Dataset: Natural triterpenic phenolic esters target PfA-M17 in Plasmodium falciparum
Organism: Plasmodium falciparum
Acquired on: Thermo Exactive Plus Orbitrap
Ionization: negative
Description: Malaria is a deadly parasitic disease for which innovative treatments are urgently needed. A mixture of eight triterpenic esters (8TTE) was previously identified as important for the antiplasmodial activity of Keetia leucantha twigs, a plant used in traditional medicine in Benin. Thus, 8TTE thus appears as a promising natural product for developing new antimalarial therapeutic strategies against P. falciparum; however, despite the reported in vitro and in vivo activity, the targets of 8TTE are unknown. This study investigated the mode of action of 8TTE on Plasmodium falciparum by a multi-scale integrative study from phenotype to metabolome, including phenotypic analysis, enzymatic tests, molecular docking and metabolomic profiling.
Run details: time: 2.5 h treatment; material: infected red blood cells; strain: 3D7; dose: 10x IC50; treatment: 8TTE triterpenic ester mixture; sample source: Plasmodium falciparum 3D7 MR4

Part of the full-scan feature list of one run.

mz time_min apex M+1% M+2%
402.250 16.42 6.2e5 24 -
763.363 16.43 5.9e5 37 9
282.148 16.44 4.2e6 13 32
476.370 16.44 1.9e6 26 4
404.265 16.44 1.4e6 23 4
270.244 16.45 2.0e6 18 -
306.192 16.45 1.7e6 16 -
350.218 16.45 1.1e6 17 -
501.335 16.45 8.5e5 26 -
459.344 16.45 6.5e5 26 -
336.203 16.45 5.7e5 - -
392.265 16.45 5.6e5 23 -
334.224 16.45 4.8e5 20 -
292.176 16.45 4.7e5 15 -
461.360 16.45 4.7e5 22 -
299.234 16.48 6.0e5 - -
431.276 16.49 1.3e6 23 -
447.308 16.50 1.9e6 23 3
387.287 16.51 1.4e6 22 -
315.229 16.51 5.8e5 18 -
445.699 16.52 4.6e6 47 -
314.197 16.52 2.1e6 18 -
892.405 16.52 1.5e6 43 12
263.153 16.52 8.8e5 14 35
335.211 16.52 7.0e5 21 37
286.202 16.53 6.9e5 18 -
302.161 16.55 6.8e5 16 -
296.223 16.56 6.7e5 17 -
279.208 16.58 5.5e5 18 -
259.166 16.59 2.1e6 13 -
274.166 16.60 4.6e6 15 -
278.176 16.62 1.2e6 17 -
344.244 16.64 6.4e5 21 -
299.270 16.67 1.9e6 18 -
432.181 16.71 7.8e5 18 -
528.438 16.72 9.9e5 29 6
547.433 16.73 3.1e6 32 7
270.207 16.73 8.8e5 16 -
362.272 16.75 7.6e5 21 23
272.187 16.76 1.4e6 15 -
302.196 16.76 1.2e6 18 -
513.391 16.76 7.3e5 33 -
459.308 16.77 2.0e6 24 5
425.266 16.77 8.4e5 24 -
250.181 16.77 7.0e5 16 -
545.417 16.78 7.5e5 29 -
457.292 16.79 1.0e6 25 -
343.260 16.80 1.8e6 21 -
289.166 16.80 1.6e6 17 -
441.297 16.80 8.4e5 23 -
340.249 16.81 5.1e5 - -
261.134 16.83 3.4e6 13 -
345.276 16.86 8.7e5 19 -
294.111 16.86 5.3e5 14 31
260.186 16.87 8.4e5 15 -
533.417 16.89 5.9e5 33 -
284.187 16.91 2.3e6 17 -
401.338 16.92 2.3e6 24 3
405.282 16.93 7.1e5 18 -
600.495 16.94 6.3e5 29 -
587.500 16.94 4.8e5 35 -
601.516 16.96 2.6e6 37 8
286.166 16.96 1.9e6 17 -
527.406 16.96 5.2e5 31 -
314.270 16.97 6.1e5 21 -
459.380 16.98 4.5e6 27 4
544.433 16.98 8.6e5 30 6
559.396 16.98 7.7e5 - -
445.364 16.98 7.0e5 26 -
300.263 16.98 5.3e5 19 -
258.134 17.01 4.7e6 14 1
397.307 17.01 3.0e6 25 -
423.323 17.01 1.4e6 27 4
284.259 17.01 9.7e5 21 -
301.176 17.01 6.8e5 18 -
443.385 17.01 4.7e5 31 -
303.192 17.02 7.3e5 15 -
487.302 17.05 5.5e5 28 -
529.422 17.07 3.5e6 32 5
493.364 17.07 5.0e5 29 -
387.286 17.08 1.9e6 22 2
252.197 17.09 1.0e6 18 -
388.270 17.09 7.4e5 24 -
515.406 17.09 5.8e5 33 -
316.213 17.10 2.6e6 18 -
264.137 17.10 1.6e6 13 35
457.328 17.11 9.8e5 26 -
383.291 17.11 7.1e5 - -
331.265 17.13 4.9e5 11 74
513.390 17.15 3.9e6 30 5
332.261 17.15 2.1e6 17 -
443.349 17.16 2.2e6 24 3
531.401 17.16 7.6e5 33 -
318.192 17.16 7.5e5 17 7
289.212 17.16 6.0e5 14 -
390.248 17.17 5.3e5 14 -
279.171 17.18 4.7e5 16 -
492.381 17.21 7.6e5 32 -
262.166 17.22 4.7e5 12 -
350.921 17.23 2.9e6 - -
483.417 17.23 8.2e5 32 -
497.396 17.24 1.6e6 30 5
300.218 17.24 8.6e5 17 -
513.427 17.25 5.4e5 29 -
302.161 17.27 1.5e6 15 -
290.161 17.29 6.2e5 15 -
339.301 17.29 4.7e5 - -
457.292 17.29 4.7e5 26 -
256.155 17.29 4.2e6 15 -
425.302 17.29 2.7e6 26 3
420.287 17.29 1.0e6 26 -
529.013 17.30 1.2e6 22 -
440.313 17.30 5.4e5 24 -
412.270 17.30 5.4e5 25 -
441.297 17.31 5.0e6 27 3
399.323 17.31 2.9e6 24 3
371.255 17.31 1.7e6 23 -
318.153 17.31 6.3e5 11 -
425.266 17.32 3.4e6 23 3
459.307 17.32 1.8e6 25 4
552.438 17.32 1.7e6 33 6
427.281 17.32 1.5e6 24 -
375.278 17.32 5.8e5 - -
512.370 17.32 4.9e5 32 -
260.150 17.33 1.7e6 13 -
545.344 17.35 2.5e6 31 6
422.302 17.35 2.0e6 27 -
368.184 17.38 8.8e5 17 32
260.186 17.38 7.3e5 14 -
392.229 17.38 6.4e5 20 -
332.208 17.39 3.1e6 18 -
258.171 17.41 2.5e6 14 -
278.176 17.43 2.1e6 16 -
338.197 17.43 2.0e6 20 -
353.281 17.44 4.2e6 22 2
284.259 17.44 1.6e6 19 -
385.307 17.45 1.5e6 - -
314.197 17.46 2.9e6 18 -
296.186 17.47 1.8e6 18 -
266.213 17.49 9.3e5 18 -
428.313 17.50 1.0e6 23 -
332.261 17.52 3.6e6 19 3
429.369 17.52 1.7e6 25 4
331.265 17.52 8.4e5 13 80
457.401 17.52 7.3e5 28 -
351.265 17.53 2.3e6 22 -
485.432 17.53 1.2e6 29 -
356.208 17.53 9.0e5 21 -
355.224 17.53 7.4e5 19 -
284.187 17.54 4.3e6 17 -
499.412 17.54 4.2e6 31 4
457.328 17.54 1.0e6 24 -
310.239 17.54 6.1e5 - -
302.233 17.54 5.3e5 17 -
270.208 17.55 1.9e6 16 -
264.137 17.55 8.0e5 12 33
460.292 17.55 5.1e5 24 -
316.213 17.56 3.9e6 17 -
282.244 17.58 2.3e6 18 -
253.156 17.58 1.1e6 13 -
462.307 17.58 5.0e5 26 -
290.160 17.58 4.9e5 15 -
458.276 17.62 6.2e5 24 -
316.176 17.63 1.7e6 16 -
304.176 17.63 7.1e5 15 -
516.390 17.63 5.6e5 27 -
278.116 17.64 8.5e5 14 36
302.160 17.65 1.1e6 - -
299.198 17.65 5.0e5 - -
292.176 17.65 2.7e6 15 7
543.401 17.65 2.1e6 34 5
529.422 17.65 1.3e6 32 -
547.433 17.65 1.1e6 33 -
406.279 17.65 9.6e5 17 -
362.272 17.65 6.8e5 17 21
601.516 17.66 1.1e6 38 -
459.380 17.66 8.4e5 27 -
358.260 17.66 7.4e5 20 -
515.443 17.66 5.2e5 32 -
533.417 17.66 5.0e5 32 -
296.260 17.68 6.6e5 20 -
531.438 17.68 4.9e5 38 -
306.192 17.69 2.8e6 16 -
513.427 17.69 4.9e5 35 -
353.281 17.70 5.2e6 22 2
286.202 17.70 3.6e6 17 3
545.417 17.70 1.0e6 35 -
258.171 17.72 1.7e6 17 -
286.166 17.72 1.6e6 - -
457.328 17.74 1.7e6 28 -
527.406 17.74 1.4e6 31 -
441.334 17.74 1.1e6 21 -
425.302 17.74 6.5e5 25 -
402.250 17.74 5.4e5 23 -
454.328 17.74 5.1e5 - -
469.292 17.75 3.3e6 26 -
260.150 17.75 2.0e6 11 -
308.148 17.75 1.9e6 - -
513.354 17.75 9.5e5 35 -
469.328 17.75 8.5e5 23 30
386.255 17.75 7.9e5 25 -
580.433 17.75 7.9e5 34 -
470.323 17.75 7.4e5 35 -
372.902 17.75 6.8e5 - -
436.318 17.75 6.3e5 26 -
559.360 17.75 5.5e5 - -
467.312 17.75 5.5e5 30 -
564.438 17.75 5.0e5 37 -
522.355 17.75 4.9e5 - -
473.323 17.76 3.8e6 26 5
331.173 17.76 1.4e6 - -
423.287 17.76 1.2e6 31 -
515.333 17.76 1.1e6 24 -
400.234 17.76 8.6e5 24 -
288.162 17.77 4.0e6 - -
385.271 17.77 3.6e6 23 -
441.297 17.77 2.0e6 24 -
526.386 17.77 9.5e5 36 -
368.244 17.77 5.0e5 - -
475.279 17.78 2.5e6 28 -
424.091 17.78 1.4e6 16 -
287.166 17.78 9.9e5 - -
413.346 17.78 6.4e5 - -
497.323 17.78 6.4e5 28 66
526.349 17.78 5.4e5 29 -
332.170 17.79 4.2e6 - -
456.344 17.79 2.8e6 28 4
262.121 17.79 8.7e5 - -
495.308 17.79 8.3e5 30 -
308.127 17.80 3.2e6 15 34
491.313 17.80 1.4e6 28 -
270.135 17.80 1.2e6 14 12
525.354 17.80 1.8e6 - -
434.303 17.80 1.7e6 28 -
468.344 17.80 1.2e6 29 -
483.308 17.80 1.1e6 - -
438.286 17.80 7.6e5 23 -
481.328 17.80 7.5e5 29 -
431.149 17.80 6.6e5 24 -
271.155 17.81 2.0e6 16 89
324.182 17.81 9.5e5 20 -
264.160 17.81 8.4e5 19 -
440.266 17.83 5.2e5 26 -
502.350 17.83 5.1e5 28 -
488.287 17.84 9.4e5 27 -
486.271 17.84 7.9e5 26 -
529.349 17.84 6.1e5 29 -
526.358 17.84 5.2e5 - -
571.360 17.85 1.9e6 32 -
459.308 17.85 1.4e6 - -
510.391 17.85 8.7e5 27 -
597.412 17.86 1.0e6 33 -
395.291 17.87 2.4e6 24 -
255.124 17.88 2.3e6 14 -
343.260 17.89 3.1e6 19 -
284.187 17.89 1.6e6 - -
282.244 17.89 1.3e6 17 -
573.412 17.90 1.9e6 31 6
599.464 17.91 7.7e5 27 -
547.432 17.91 7.2e5 32 -
529.422 17.92 1.8e6 - -
533.417 17.92 1.1e6 29 -
406.279 17.92 1.0e6 20 -
362.272 17.92 9.2e5 22 -
584.500 17.92 7.6e5 28 -
459.380 17.92 6.0e5 30 -
581.453 17.92 5.1e5 28 -
515.443 17.92 5.0e5 34 -
545.417 17.92 4.9e5 27 -
405.282 17.92 4.8e5 - -
601.516 17.93 9.8e5 36 -
516.300 17.93 4.9e5 - -
509.432 17.94 1.1e6 35 -
499.448 17.94 9.1e5 31 -
254.176 17.94 6.2e5 - -
517.422 17.95 5.0e6 32 5
585.521 17.95 2.6e6 49 8
543.401 17.95 2.0e6 34 -
499.412 17.95 8.9e5 36 -
360.292 17.95 6.4e5 - -
598.480 17.95 4.7e5 - -
511.411 17.96 5.2e6 34 5
443.385 17.96 4.0e6 26 4
557.417 17.96 2.8e6 33 5
390.284 17.96 2.3e6 16 -
541.349 17.96 1.7e6 32 -
301.213 17.96 1.5e6 18 -
399.359 17.96 1.2e6 28 -
526.458 17.96 1.1e6 34 -
389.287 17.96 1.1e6 21 34
353.048 17.96 9.4e5 23 -
568.505 17.96 9.0e5 26 -
320.236 17.96 8.3e5 - -
475.302 17.96 7.4e5 26 -
496.401 17.96 7.1e5 25 -
401.338 17.96 6.8e5 - -
458.349 17.96 6.3e5 27 -
380.247 17.96 5.9e5 - -
531.437 17.96 2.0e6 29 -
344.280 17.96 2.0e6 - -
515.297 17.96 1.8e6 - -
366.262 17.96 1.8e6 18 -
514.411 17.96 1.7e6 30 -
285.258 17.96 1.1e6 - -
591.508 17.96 1.1e6 27 -
487.302 17.96 9.3e5 28 -
348.164 17.96 7.1e5 - -
460.364 17.96 7.0e5 - -
482.205 17.96 6.2e5 - -
583.469 17.96 6.2e5 31 -
530.425 17.96 5.9e5 - -
326.233 17.96 5.0e5 - -
497.432 17.97 3.4e6 33 -
289.165 17.97 1.4e6 14 -
344.208 17.97 1.1e6 21 -
489.318 17.97 7.5e5 25 -
555.437 17.97 7.4e5 29 -
285.253 17.97 5.5e5 - -
314.270 17.97 4.7e5 - -
282.172 17.98 1.6e6 15 -
514.458 17.99 3.0e6 34 7
492.417 17.99 1.4e6 27 -
483.307 17.99 1.3e6 25 -
528.438 17.99 8.5e5 31 -
302.160 17.99 7.0e5 - -
486.318 17.99 5.6e5 - -
289.212 18.00 4.2e6 14 -
542.453 18.00 2.4e6 31 -
384.239 18.00 1.4e6 17 -
653.558 18.00 9.6e5 41 -
501.318 18.00 7.8e5 24 -
453.442 18.00 6.5e5 29 -
500.334 18.00 6.3e5 37 -
252.197 18.00 6.3e5 - -
357.276 18.00 5.9e5 - -
360.239 18.01 6.4e5 - -
428.313 18.02 4.7e6 25 4
466.292 18.02 2.4e6 29 -
357.239 18.02 5.8e5 - -
312.181 18.03 5.2e6 17 -
257.187 18.03 2.2e6 13 -
318.192 18.03 1.3e6 18 -
511.339 18.03 1.1e6 26 -
340.249 18.03 9.0e5 24 -
457.401 18.03 5.2e5 - -
345.239 18.03 5.0e5 - -
485.323 18.04 2.0e6 27 -
508.412 18.04 1.4e6 36 -
543.438 18.04 1.3e6 33 -
524.406 18.04 5.9e5 30 -
396.275 18.04 5.5e5 - -
328.213 18.05 3.9e6 17 -
553.458 18.05 2.8e6 32 -
527.443 18.05 2.1e6 34 -
524.370 18.05 7.9e5 30 -
359.291 18.05 7.5e5 - -
268.192 18.06 4.8e6 17 -
466.328 18.06 2.0e6 27 -
511.375 18.06 1.2e6 28 -
328.176 18.06 1.0e6 - -
447.298 18.06 9.0e5 21 -
357.312 18.06 8.1e5 22 -
417.333 18.06 5.0e5 24 -
316.212 18.07 4.8e6 19 -
485.359 18.07 1.9e6 26 -
565.458 18.07 1.9e6 33 -
274.166 18.07 1.7e6 12 -
529.385 18.07 9.4e5 35 -
601.443 18.07 7.9e5 32 -
582.412 18.07 6.8e5 36 -
388.270 18.07 6.1e5 25 -
457.328 18.08 1.4e6 26 -
264.137 18.08 1.2e6 16 36
523.375 18.08 6.8e5 - -
452.313 18.08 5.4e5 - -
284.224 18.09 2.2e6 24 -
368.244 18.09 5.7e5 - -
310.166 18.10 1.3e6 16 -
365.244 18.10 7.3e5 20 -
441.297 18.10 6.2e5 - -
275.186 18.10 6.2e5 - -
495.344 18.10 3.5e6 28 -
301.177 18.10 7.9e5 - -
369.312 18.10 7.1e5 24 -
522.354 18.10 6.2e5 31 -
456.343 18.10 5.8e5 26 -
585.412 18.10 5.4e5 24 -
439.318 18.11 2.9e6 29 -
469.292 18.11 1.8e6 25 -
483.308 18.11 1.1e6 - -
459.308 18.11 8.5e5 - -
331.173 18.11 8.4e5 - -
434.303 18.11 8.3e5 31 -
386.255 18.11 6.5e5 - -
525.354 18.12 3.1e6 31 5
499.303 18.12 2.4e6 - -
453.278 18.12 7.0e5 - -
596.464 18.13 7.2e5 36 -
288.163 18.13 5.8e5 - -
324.122 18.13 4.7e5 - -
